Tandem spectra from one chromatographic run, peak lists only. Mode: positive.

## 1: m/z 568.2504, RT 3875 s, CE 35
1) 336.248	3
2) 388.341	5
3) 403.275	6
4) 406.389	4
5) 421.281	20
6) 439.233	100
7) 475.350	4
8) 492.195	4
9) 493.277	22
10) 549.532	16
11) 550.355	42
12) 558.488	5

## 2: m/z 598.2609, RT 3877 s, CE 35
1) 365.279	49
2) 383.185	7
3) 437.232	6
4) 522.313	12
5) 523.356	8
6) 554.264	42
7) 565.716	6
8) 566.332	100
9) 580.246	6

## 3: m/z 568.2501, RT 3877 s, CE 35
1) 271.104	3
2) 293.260	3
3) 388.357	4
4) 403.341	4
5) 421.300	14
6) 439.196	100
7) 493.323	19
8) 549.331	10
9) 550.311	39

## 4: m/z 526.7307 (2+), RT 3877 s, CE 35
1) 168.130	9
2) 181.075	7
3) 257.033	15
4) 343.027	7
5) 358.150	10
6) 365.460	12
7) 385.371	7
8) 386.244	10
9) 393.184	7
10) 415.526	11
11) 453.118	57
12) 462.032	100
13) 465.370	7
14) 466.160	9
15) 480.282	8
16) 482.087	23
17) 482.853	28
18) 483.732	8
19) 488.985	14
20) 490.613	17
21) 492.105	10
22) 508.288	99
23) 509.384	25
24) 510.013	7
25) 518.048	20
26) 674.321	8
27) 742.440	12
28) 753.218	8

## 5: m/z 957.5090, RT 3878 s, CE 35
1) 511.404	68
2) 570.416	68
3) 673.407	44
4) 784.585	36
5) 861.455	51
6) 907.414	79
7) 917.322	100
8) 936.565	99
9) 939.039	78

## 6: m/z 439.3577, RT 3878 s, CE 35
1) 147.079	10
2) 160.962	5
3) 175.147	6
4) 189.148	10
5) 191.161	100
6) 192.232	52
7) 201.072	11
8) 202.098	18
9) 203.162	26
10) 204.172	30
11) 217.258	16
12) 218.263	8
13) 222.114	8
14) 246.293	7
15) 248.159	6
16) 249.302	22
17) 302.302	13
18) 344.195	7
19) 366.129	25
20) 366.755	12
21) 375.087	45
22) 375.713	9
23) 380.283	10
24) 393.414	6
25) 394.437	70
26) 422.348	45
27) 430.908	17
28) 431.804	7

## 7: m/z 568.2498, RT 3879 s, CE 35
1) 293.177	3
2) 388.318	5
3) 403.370	3
4) 421.226	17
5) 439.145	100
6) 492.540	4
7) 493.286	19
8) 549.604	11
9) 550.330	29
10) 558.476	4

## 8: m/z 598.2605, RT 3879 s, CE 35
1) 365.238	28
2) 383.107	3
3) 437.155	5
4) 469.305	4
5) 522.317	5
6) 523.259	4
7) 554.456	17
8) 566.187	100
9) 580.424	4

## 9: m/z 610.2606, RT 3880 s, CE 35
1) 301.190	7
2) 360.307	12
3) 378.315	6
4) 430.282	8
5) 463.272	24
6) 489.368	3
7) 507.343	5
8) 535.261	100
9) 566.365	9
10) 574.466	4
11) 592.400	27

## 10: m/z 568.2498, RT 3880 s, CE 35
1) 295.168	10
2) 338.221	3
3) 422.442	6
4) 423.395	19
5) 439.414	11
6) 440.446	41
7) 441.344	100
8) 494.275	7
9) 495.251	21
10) 551.294	15
11) 552.313	15

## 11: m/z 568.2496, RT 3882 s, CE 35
1) 295.174	12
2) 422.334	8
3) 423.349	39
4) 439.171	10
5) 440.294	37
6) 441.261	100
7) 494.252	7
8) 495.366	20
9) 551.294	18
10) 552.325	16

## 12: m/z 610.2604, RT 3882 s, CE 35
1) 301.195	8
2) 360.277	11
3) 378.244	8
4) 430.196	10
5) 463.288	29
6) 472.100	5
7) 491.370	6
8) 507.373	6
9) 534.541	10
10) 535.245	100
11) 564.194	3
12) 566.420	12
13) 574.448	10
14) 591.705	5
15) 592.411	29

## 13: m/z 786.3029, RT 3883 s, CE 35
1) 279.233	7
2) 287.208	3
3) 304.233	7
4) 361.249	8
5) 379.150	23
6) 490.307	5
7) 508.204	24
8) 582.342	17
9) 639.351	15
10) 656.876	50
11) 657.517	100
12) 711.421	11
13) 768.436	8

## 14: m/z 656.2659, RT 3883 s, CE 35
1) 492.412	5
2) 509.269	20
3) 510.252	9
4) 527.221	100
5) 581.414	22
6) 638.284	35

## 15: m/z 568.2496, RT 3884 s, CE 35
1) 274.031	3
2) 295.142	8
3) 338.203	5
4) 422.391	10
5) 423.284	100
6) 439.292	7
7) 440.422	37
8) 441.287	75
9) 494.281	7
10) 495.322	19
11) 551.285	15
12) 552.247	14

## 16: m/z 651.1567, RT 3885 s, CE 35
1) 271.082	100
2) 403.150	3
3) 433.153	5
4) 475.081	5
5) 519.137	67
6) 565.162	5
7) 633.324	3

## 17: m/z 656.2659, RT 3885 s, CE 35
1) 492.407	4
2) 509.350	14
3) 510.320	5
4) 527.177	100
5) 581.449	21
6) 638.277	37

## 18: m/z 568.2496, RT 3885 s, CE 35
1) 259.168	7
2) 293.213	3
3) 318.263	4
4) 336.152	4
5) 388.380	5
6) 403.311	4
7) 406.233	4
8) 421.283	36
9) 422.288	12
10) 439.257	100
11) 440.299	21
12) 475.227	4
13) 493.230	20
14) 494.214	6
15) 550.288	49
16) 551.298	19
17) 559.313	5

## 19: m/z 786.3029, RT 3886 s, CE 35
1) 279.234	4
2) 304.142	9
3) 361.202	7
4) 379.216	17
5) 508.405	18
6) 582.381	10
7) 639.339	16
8) 656.599	12
9) 657.434	100
10) 711.368	7
11) 768.379	8

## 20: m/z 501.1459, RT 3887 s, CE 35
1) 146.117	14
2) 151.035	13
3) 162.963	51
4) 166.176	18
5) 202.888	13
6) 253.286	13
7) 320.853	39
8) 338.995	18
9) 361.203	14
10) 369.783	34
11) 371.330	13
12) 397.272	31
13) 407.187	15
14) 413.679	12
15) 417.341	26
16) 428.025	14
17) 434.876	13
18) 436.179	46
19) 442.108	13
20) 464.427	18
21) 476.809	14
22) 478.891	15
23) 482.502	26
24) 483.375	58
25) 484.425	25
26) 490.976	13
27) 491.864	100
28) 492.492	13

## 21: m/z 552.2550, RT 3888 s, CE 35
1) 372.372	10
2) 405.380	5
3) 423.285	7
4) 477.268	7
5) 534.214	100

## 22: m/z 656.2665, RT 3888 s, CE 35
1) 492.403	5
2) 509.354	15
3) 510.236	3
4) 527.312	100
5) 581.377	17
6) 637.684	6
7) 638.341	31

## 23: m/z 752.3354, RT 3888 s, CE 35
1) 276.119	3
2) 327.141	6
3) 345.185	17
4) 381.230	6
5) 474.335	9
6) 477.350	8
7) 510.259	7
8) 605.365	100
9) 623.317	20

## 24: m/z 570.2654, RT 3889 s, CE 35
1) 423.294	100
2) 424.315	22
3) 441.142	23
4) 442.203	4
5) 495.302	8
6) 552.281	5

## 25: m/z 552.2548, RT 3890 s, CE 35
1) 372.309	5
2) 405.365	6
3) 423.343	8
4) 431.233	4
5) 477.239	7
6) 533.717	17
7) 534.352	100

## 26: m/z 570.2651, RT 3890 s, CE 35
1) 423.295	100
2) 424.292	22
3) 441.158	21
4) 442.260	3
5) 495.309	7
6) 552.259	3

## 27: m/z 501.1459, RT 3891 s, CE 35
1) 181.193	16
2) 186.151	30
3) 241.074	15
4) 265.120	21
5) 308.254	17
6) 322.104	18
7) 333.095	15
8) 350.096	15
9) 361.318	18
10) 369.420	24
11) 377.051	15
12) 397.287	43
13) 415.365	28
14) 426.841	43
15) 440.256	16
16) 441.429	18
17) 442.913	39
18) 451.064	21
19) 454.496	18
20) 457.175	25
21) 463.242	31
22) 469.417	18
23) 470.994	18
24) 471.666	28
25) 474.312	23
26) 482.397	96
27) 483.259	100
28) 491.304	14

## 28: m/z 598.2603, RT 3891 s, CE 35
1) 437.260	4
2) 438.232	4
3) 554.406	5
4) 555.343	4
5) 567.156	100
6) 580.574	3
7) 581.402	7

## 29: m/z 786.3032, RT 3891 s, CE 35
1) 279.154	5
2) 304.078	4
3) 361.202	6
4) 379.109	20
5) 508.236	14
6) 582.061	8
7) 639.415	7
8) 657.383	100
9) 711.352	7
10) 768.363	7

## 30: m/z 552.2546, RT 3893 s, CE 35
1) 405.207	5
2) 423.326	6
3) 431.219	3
4) 477.200	7
5) 534.271	100

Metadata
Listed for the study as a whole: Petroselinum crispum, blank sample
Acquired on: LTQ-FT (Thermo Fisher Scientific)
This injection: organism: Petroselinum crispum; tissue: root; treatment: cultivation shelf grown, 34S labeled
Study: LC-MS analysis of parsley
